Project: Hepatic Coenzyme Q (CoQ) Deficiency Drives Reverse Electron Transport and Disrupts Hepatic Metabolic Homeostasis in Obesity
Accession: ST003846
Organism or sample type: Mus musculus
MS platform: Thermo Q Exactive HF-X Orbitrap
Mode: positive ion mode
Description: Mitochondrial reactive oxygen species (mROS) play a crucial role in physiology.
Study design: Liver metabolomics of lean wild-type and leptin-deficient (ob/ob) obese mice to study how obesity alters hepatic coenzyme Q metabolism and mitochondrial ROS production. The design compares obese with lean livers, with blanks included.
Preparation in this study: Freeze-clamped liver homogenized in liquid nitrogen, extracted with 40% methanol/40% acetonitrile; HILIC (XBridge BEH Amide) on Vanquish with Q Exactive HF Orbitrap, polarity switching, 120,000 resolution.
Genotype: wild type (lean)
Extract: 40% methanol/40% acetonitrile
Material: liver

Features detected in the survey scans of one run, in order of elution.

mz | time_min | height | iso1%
210.074 | 9.20 | 2.4e4 | -
240.171 | 9.20 | 1.5e4 | -
170.058 | 9.22 | 1.6e5 | -
390.989 | 9.22 | 1.2e5 | -
354.140 | 9.22 | 6.2e4 | -
457.161 | 9.22 | 2.3e4 | -
412.971 | 9.22 | 2.1e4 | -
212.043 | 9.25 | 2.1e5 | -
310.176 | 9.25 | 9.1e4 | 18
431.165 | 9.25 | 1.8e4 | -
446.985 | 9.25 | 1.5e4 | -
202.922 | 9.27 | 4.7e4 | -
280.092 | 9.27 | 4.5e4 | -
140.107 | 9.27 | 1.5e4 | -
371.036 | 9.30 | 1.5e5 | 12
393.018 | 9.30 | 7.1e4 | -
208.074 | 9.30 | 3.5e4 | -
415.000 | 9.30 | 3.3e4 | -
233.067 | 9.30 | 2.4e4 | -
268.894 | 9.30 | 2.2e4 | -
310.904 | 9.32 | 1.8e4 | -
130.106 | 9.32 | 1.6e4 | -
281.048 | 9.34 | 1.9e5 | -
589.045 | 9.34 | 1.8e5 | 20
567.063 | 9.34 | 1.4e5 | 16
422.036 | 9.34 | 1.2e5 | -
611.027 | 9.34 | 9.1e4 | -
263.038 | 9.34 | 8.8e4 | -
288.087 | 9.34 | 7.4e4 | -
633.009 | 9.34 | 5.4e4 | -
527.159 | 9.34 | 3.9e4 | -
605.009 | 9.34 | 3.3e4 | -
307.033 | 9.34 | 2.3e4 | -
282.048 | 9.34 | 2.1e4 | -
252.123 | 9.34 | 1.7e4 | -
528.199 | 9.34 | 1.7e4 | -
297.022 | 9.34 | 1.7e4 | -
240.998 | 9.34 | 1.6e4 | -
178.142 | 9.34 | 1.6e4 | -
126.092 | 9.34 | 1.5e4 | -
